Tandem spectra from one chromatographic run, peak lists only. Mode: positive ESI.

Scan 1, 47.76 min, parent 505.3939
++++, > 50 %: m/z 447.3183	417.3353	488.8654	263.2599	446.3267
+++, 20–50 %: m/z 462.1873	429.2829	460.2238	357.2065	445.2923	221.0473	362.2873	470.4271	289.2345
++, 5–20 %: m/z 265.1120	137.0304	407.2702	463.3392	355.1136	427.4837	418.1163

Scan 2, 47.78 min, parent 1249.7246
++++, > 50 %: m/z 884.6547	1046.7256
++, 5–20 %: m/z 885.6655	1047.7072

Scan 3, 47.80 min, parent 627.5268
++++, > 50 %: m/z 345.3953	265.3148
+++, 20–50 %: m/z 341.2778	289.3282	339.3892	553.6408	340.4011	247.2008
++, 5–20 %: m/z 321.3829	203.1698	299.2402	342.4250	173.1678	571.6115	145.1688	213.1884	343.3435	361.2949	201.1122	227.2707	177.1740	251.2411	231.2913	134.8709	237.2763	346.1195	159.1822	189.2159	249.2081	183.2320	313.1877	205.1695	279.1795	131.1255
+, ≤ 5 %: m/z 347.3611	261.2665

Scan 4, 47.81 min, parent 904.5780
++++, > 50 %: m/z 286.9749	819.5712	886.8733
+++, 20–50 %: m/z 604.5178	887.6770	846.6218	327.0363	605.4017	860.6654	564.6100	818.5939	861.9370	414.0618	828.7690	724.5386
++, 5–20 %: m/z 869.7426	845.8270	566.0598	649.4923	849.5839	644.5125	599.1054	719.9114	361.3462	673.6693	858.2506	888.9524	689.7606	615.1739	549.3564	473.5290	329.3365	622.1542	586.7178	736.1169	863.6699

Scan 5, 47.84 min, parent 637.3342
++++, > 50 %: m/z 637.3331	431.1691
+++, 20–50 %: m/z 184.0709	367.1986
++, 5–20 %: m/z 311.1368	581.2333	375.1077	337.1884	281.1267	525.1721	385.2089
+, ≤ 5 %: m/z 185.0744	255.0751	243.0151	393.0821	353.1825	225.0641	293.1263	297.1213	315.1318	337.0199	161.0342

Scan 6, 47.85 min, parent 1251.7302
++++, > 50 %: m/z 1251.7302
++, 5–20 %: m/z 885.6000	886.6018	1048.6537
+, ≤ 5 %: m/z 884.5966	1047.6522	388.1169	389.1208	1046.6539	731.2322

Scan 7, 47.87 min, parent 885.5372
++++, > 50 %: m/z 283.0157	184.0710
+++, 20–50 %: m/z 284.0194
++, 5–20 %: m/z 285.0193	625.5078	603.5217	723.5456	722.5374	341.2428	313.2684	365.1014

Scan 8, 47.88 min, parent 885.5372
++++, > 50 %: m/z 625.5919
++, 5–20 %: m/z 282.9554	867.5640	341.2255	184.0390	624.7169
+, ≤ 5 %: m/z 313.2741	723.6399	284.9338	868.4735	722.6829	623.5732	283.9425

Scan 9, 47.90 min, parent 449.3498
++++, > 50 %: m/z 291.2247	290.1621
+++, 20–50 %: m/z 141.0781	142.0606	289.2377	431.3704	309.2047
++, 5–20 %: m/z 308.2713	143.0780	432.2335	100.1338	393.2660
+, ≤ 5 %: m/z 405.3064	149.1035	433.1184	150.1098	307.2563	440.5323	403.4182	84.0871	408.3338	321.3767	427.1284

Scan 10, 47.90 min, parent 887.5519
++++, > 50 %: m/z 184.0710
+++, 20–50 %: m/z 627.5248
++, 5–20 %: m/z 185.0742
+, ≤ 5 %: m/z 124.9978	345.2753	289.2509	441.0903	556.3547	260.8856	356.1606	159.9563	531.8564	220.9720

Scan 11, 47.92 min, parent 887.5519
++++, > 50 %: m/z 627.4917
++, 5–20 %: m/z 869.5549	628.1725
+, ≤ 5 %: m/z 625.7731	828.7283	184.0895	605.2939	704.3708	733.9031	844.3937	549.3270

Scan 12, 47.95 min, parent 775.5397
++++, > 50 %: m/z 757.6416	184.0765
+++, 20–50 %: m/z 677.5447	587.5939	478.0575
++, 5–20 %: m/z 475.3325	513.6141	663.7543	636.6448	185.1458	558.5338	656.3082	766.6429	673.5825	339.3714	179.0438	716.3999	557.4208	629.7007	575.4582	743.4359	700.5215	488.4771	730.8774	484.2085	551.4436	519.3856	294.2015	634.8383	579.5509	471.3674	371.3102	226.0688	592.7225	667.8772	421.1914

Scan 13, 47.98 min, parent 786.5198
++++, > 50 %: m/z 601.6323	184.0392
++, 5–20 %: m/z 768.6711	645.6711	769.7375	727.6538
+, ≤ 5 %: m/z 688.8618	522.4425	184.9752	532.6458	395.3427	568.3942	186.1234

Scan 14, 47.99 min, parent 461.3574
++++, > 50 %: m/z 307.2056	289.1052
+++, 20–50 %: m/z 141.1510	321.2933	443.3947	155.0558	444.5284
++, 5–20 %: m/z 167.0984	303.2203	149.1205	370.6857	402.2269	426.3040	419.4146	401.4301
+, ≤ 5 %: m/z 417.2773	431.1721	432.4943	279.2043	300.1780	349.3485	427.2509	151.0350	274.1406	223.1691	307.9706	306.3782	212.1934	345.1387	423.2949	153.8773	388.1439	320.2088	323.2553

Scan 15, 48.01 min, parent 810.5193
++++, > 50 %: m/z 792.6962	751.6573	625.6981
+++, 20–50 %: m/z 184.0148	669.5327	793.5151
++, 5–20 %: m/z 508.4530	622.4768	501.5258	459.3570	208.1731	637.7986	361.3600	710.9449	627.6274	750.5508	377.3021
+, ≤ 5 %: m/z 709.5773	638.7219	463.0936	780.5729	712.6266	754.0475	472.1900	654.7293	767.1019	509.4209	734.4598	379.2651	471.2091	723.6603

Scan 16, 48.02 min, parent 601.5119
++++, > 50 %: m/z 601.5117	95.0845
+++, 20–50 %: m/z 109.1000	313.2701	121.0998	135.1151	123.1154	107.0844	93.0689
++, 5–20 %: m/z 97.1001	149.1307	137.1307	265.2493	163.1461	339.2849	133.0998	119.0842	111.1155	239.2335	91.0534	147.1152	263.2338	105.0688	161.1305	151.1464	175.1458	177.1614	247.2383	97.0638
+, ≤ 5 %: m/z 165.1618	131.0840	245.2231	205.1922	271.2387	173.1299	159.1148

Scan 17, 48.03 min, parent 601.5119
++++, > 50 %: m/z 313.2283
+++, 20–50 %: m/z 601.5109
++, 5–20 %: m/z 339.2336	319.1770	265.2776	345.2835	271.1855	263.1780	245.1385
+, ≤ 5 %: m/z 527.5232	247.2168	337.1900	289.2539	341.3969	163.1261	175.1295	311.3264	321.2708	173.0064	221.2228	583.4262	135.0620	545.5396	161.0836	576.0525

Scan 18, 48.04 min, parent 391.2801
++++, > 50 %: m/z 373.3370	335.1979	279.1897	349.3924	374.2032
+++, 20–50 %: m/z 149.0184	319.1606	355.3529	333.3554	243.1071	251.2874
++, 5–20 %: m/z 151.0172	195.1243	331.2652	315.2285	102.9178

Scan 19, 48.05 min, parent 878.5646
++++, > 50 %: m/z 819.4174	860.6978	861.7850
+++, 20–50 %: m/z 772.7052	776.7277	722.6199	310.3222	695.7144	820.6971	679.7257	656.5033	791.7155	599.6858
++, 5–20 %: m/z 660.2916	739.6227	763.5182	600.6469	286.8481	748.4668	836.7827	452.4261	721.5253	822.5144	712.6021	467.2169	498.8447
+, ≤ 5 %: m/z 590.2407

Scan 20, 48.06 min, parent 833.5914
++++, > 50 %: m/z 184.0708
+++, 20–50 %: m/z 283.0152
++, 5–20 %: m/z 207.9951	185.0744	551.5009
+, ≤ 5 %: m/z 648.4893	200.8607	339.2860	512.0471	797.8361	225.1693	459.7304	190.1402	265.1728	255.8449	106.0378

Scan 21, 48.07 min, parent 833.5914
++++, > 50 %: m/z 648.6177	815.8384	495.3894	283.0208	184.1533	774.6168
+++, 20–50 %: m/z 746.3286	356.1268	679.5034	573.5746	735.7490	729.6024	562.3921
++, 5–20 %: m/z 825.2113	529.3608	626.6244	773.5979	378.8868	649.5017	816.8666	673.5814	801.9808	501.2764	478.4183	732.6797	736.7629	355.0460	733.9231	591.4376	755.6121	208.0302	520.1759	465.3903	703.6001	270.2897	477.4454

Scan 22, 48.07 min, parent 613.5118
++++, > 50 %: m/z 95.0845	119.0842	327.2852	91.0532	105.0686	109.0999
+++, 20–50 %: m/z 133.0994	93.0688	131.0839	97.1001	203.1764	117.0687	121.0998	147.1148	107.0844
++, 5–20 %: m/z 145.0992	123.1155	135.1150	171.1155	129.0684	185.1297	157.0991	161.1312	143.0840	159.1152	137.1311	381.2964	97.0637	175.1444	269.2225	115.0539
+, ≤ 5 %: m/z 111.1161	459.5316	359.0454	428.9679	444.7934

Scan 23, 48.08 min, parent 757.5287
++++, > 50 %: m/z 184.0709
+++, 20–50 %: m/z 339.2845
++, 5–20 %: m/z 155.0084	185.0746	186.0747	265.2500
+, ≤ 5 %: m/z 194.9999	124.9988	121.1004	359.0255	415.0358	299.0562	149.0425	247.2367	341.0166	109.0999	98.9824	135.1152	355.0669

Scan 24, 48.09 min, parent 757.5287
++++, > 50 %: m/z 339.2509	739.5831
++, 5–20 %: m/z 184.0557	607.5947	683.6016	519.2396
+, ≤ 5 %: m/z 419.3909	665.6254	340.0049	472.3723	608.6154	615.4378	611.4984	700.6040	265.2614

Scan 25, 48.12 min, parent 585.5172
++++, > 50 %: m/z 269.1696
+++, 20–50 %: m/z 536.1737	203.1000	281.2268
++, 5–20 %: m/z 287.2595	271.2535	299.2365	353.3245	343.2913	201.1550	187.1335	171.0780	227.2129	241.2111	225.1683	567.5262	213.1311	199.1546	263.3181
+, ≤ 5 %: m/z 185.2216	345.2782	568.3911	395.3474	159.0946	239.0536	169.2177	189.1525	131.1035	132.9728	157.0617	145.0410	155.1113	371.3074	270.1132	535.1434	175.0734

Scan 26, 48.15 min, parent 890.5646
++++, > 50 %: m/z 287.0339	873.7119	872.8042	792.7422	630.8323
+++, 20–50 %: m/z 831.5723	872.1616	672.3267	728.6547	319.0903	585.5195	274.0942	858.3052	606.4499	578.1609
++, 5–20 %: m/z 760.5687	705.6400	883.5664	847.6718	601.6351	538.4046	830.6526	648.8926	797.3037	690.3868	521.4906	887.4984	772.4025	854.8444	546.2721	803.4926	460.2206	688.5695
+, ≤ 5 %: m/z 184.0558

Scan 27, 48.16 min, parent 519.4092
++++, > 50 %: m/z 501.4050
+++, 20–50 %: m/z 504.3120	503.1951
++, 5–20 %: m/z 275.3233	502.1809	510.3554	403.3534	416.3547	271.2973	264.2180	477.4840	345.2585	362.2643	291.1892	413.2910	425.2704	483.1134	336.3416	209.1406
+, ≤ 5 %: m/z 461.3592	312.3853	475.2445	163.0854	265.2819	151.0740	107.0392	284.0214	295.2072	353.1667	384.2740	123.0619	405.3440	460.4428	184.1563	235.2270	191.1073

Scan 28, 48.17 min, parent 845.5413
++++, > 50 %: m/z 184.0708	264.2652	265.2685	222.0109
+++, 20–50 %: m/z 120.9644	266.2719
++, 5–20 %: m/z 410.1086	282.2751	283.2798	252.2651	628.2754	124.0348	464.5068
+, ≤ 5 %: m/z 102.0536	185.0746	780.1637	777.0449	821.7361	284.2749	110.0537	746.5184	570.4411	520.6706	669.3959	435.3115

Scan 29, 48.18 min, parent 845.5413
++++, > 50 %: m/z 504.6068	586.7227	522.6514	264.2810	647.4252	828.6897	521.5754	503.5359	222.0291
+++, 20–50 %: m/z 265.2751	502.5460	625.6993	506.0510	585.6290	684.8073	184.0477	748.5668	560.5005	520.5190
++, 5–20 %: m/z 661.8355	816.4756	256.1873	801.7793	558.5992	628.2010	299.1796	462.3257	800.6328	732.0210	392.3459	786.6774	566.9137	663.6008	629.2391	759.6625	812.8876

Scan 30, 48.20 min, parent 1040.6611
++++, > 50 %: m/z 980.7908
+++, 20–50 %: m/z 1004.1249	1022.6522	465.2773	982.4984	369.2108	889.1127	996.3177	936.6056	565.5195
++, 5–20 %: m/z 202.2382	677.9629	609.5776	1017.8324	441.6823

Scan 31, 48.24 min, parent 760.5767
++++, > 50 %: m/z 575.5582	184.0300
++, 5–20 %: m/z 619.6386	742.5675
+, ≤ 5 %: m/z 701.5140

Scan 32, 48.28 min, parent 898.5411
++++, > 50 %: m/z 704.6693	880.7482	881.6544
+++, 20–50 %: m/z 839.2556	459.2554	692.0143	880.0682	441.4983	638.7811
++, 5–20 %: m/z 487.4567	716.7195	772.2094	299.2282	646.3652	889.6429	866.6571	656.7034	637.4344	769.5474	876.6661	657.6473	536.4808	735.0692	744.6074	184.0481	284.0411	542.1837	599.7017	636.5574	730.4991	635.4442	510.3691	710.9301	706.6212	367.2496	718.6886

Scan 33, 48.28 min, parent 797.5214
++++, > 50 %: m/z 339.2851
+++, 20–50 %: m/z 120.9647
++, 5–20 %: m/z 459.2424	184.0709	195.0003	361.2668
+, ≤ 5 %: m/z 95.0845	265.2493	121.0997	135.1152	109.0998	185.0746	149.1305	97.1001

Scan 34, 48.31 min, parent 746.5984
++++, > 50 %: m/z 184.0782
++, 5–20 %: m/z 185.0879	729.4030	635.7060	564.5337	390.2574	691.6741
+, ≤ 5 %: m/z 728.6506	639.7010	484.4647	606.6982	490.4707	687.3956	732.0527	593.4548	615.5896	397.3323	623.4767	730.6810	547.3691	504.2345	530.1279

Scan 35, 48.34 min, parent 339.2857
++++, > 50 %: m/z 339.2851
+++, 20–50 %: m/z 95.0845	121.0997
++, 5–20 %: m/z 97.1001	135.1151	109.1000	149.1306	111.1156	107.0843	93.0688	265.2491	123.1154	247.2390
+, ≤ 5 %: m/z 111.0792	139.1102	97.0637	163.1461	125.0946	153.1254	165.1617	137.1307	177.1615	151.1461	167.1407	191.1766	125.1313	99.0792	205.1915	91.0528	115.0741	181.1565	113.0950	127.1102	195.1718

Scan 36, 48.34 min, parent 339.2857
++++, > 50 %: m/z 265.2197	247.2260
+++, 20–50 %: m/z 135.1342
++, 5–20 %: m/z 149.1276	121.1025	163.2005	109.0977	165.1597	81.0752	151.1875	177.1498	321.3616	125.1398	191.1633	97.1352	107.1430
+, ≤ 5 %: m/z 139.1477	123.1121	93.0335	137.1323	181.1020	167.1662	153.1393	223.2585	322.3951	251.1993

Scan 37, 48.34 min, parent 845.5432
++++, > 50 %: m/z 264.2654	265.2684
+++, 20–50 %: m/z 184.0709
++, 5–20 %: m/z 282.2747	521.4998	532.2234	204.8990	505.5004	370.3979	834.9953	691.6033	303.7750	348.3114	114.1163	154.9023

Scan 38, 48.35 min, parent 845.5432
++++, > 50 %: m/z 585.5526
+++, 20–50 %: m/z 503.5442	521.5670	264.2840	265.2906
++, 5–20 %: m/z 827.6290	683.5819	502.5017	520.4613	601.5264	505.4016	559.3912	660.0078	490.4606	563.7634
+, ≤ 5 %: m/z 184.0578	660.8895	491.5022	673.6987	675.5059	547.1324	487.5237	586.3083	587.5209	609.6249	616.4056	685.7567	522.2831	252.2263	567.5535	280.1006	365.4397	449.3560

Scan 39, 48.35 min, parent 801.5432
++++, > 50 %: m/z 783.6212	461.6869	741.7942	184.0632	463.4901
+++, 20–50 %: m/z 739.3418	769.5563	784.5114	770.7866	744.3168	462.3177	618.5131	314.3875
++, 5–20 %: m/z 556.2502	219.1396	600.4567	742.5586	694.0641	288.9998	503.7876

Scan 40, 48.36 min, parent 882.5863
++++, > 50 %: m/z 864.6056	343.1437	282.9667	514.2252	184.0881
+++, 20–50 %: m/z 567.1146	765.8453	781.6405	822.7668	625.7109	544.1190	739.5206	744.4547	330.8872	415.1959	417.1987	556.5167	808.6591	524.9352
++, 5–20 %: m/z 823.5830	601.5465	445.0799	623.5081	453.4147	712.6163	600.5397	626.8116	802.7766	258.0233	386.6643	790.6638	616.7283	424.8444	543.0447

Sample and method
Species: Homo sapiens
Mass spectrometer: LTQ Orbitrap Velos
Treatment: pandemic H1N1 influenza virus (Cal04)
Strain: Calu-3
Method: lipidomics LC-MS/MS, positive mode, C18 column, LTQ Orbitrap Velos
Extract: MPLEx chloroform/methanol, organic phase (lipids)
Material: cultured lung cells, lipid extract
Time: 24 h
Title: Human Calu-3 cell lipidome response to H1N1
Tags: omics, lipidomics, H7N9
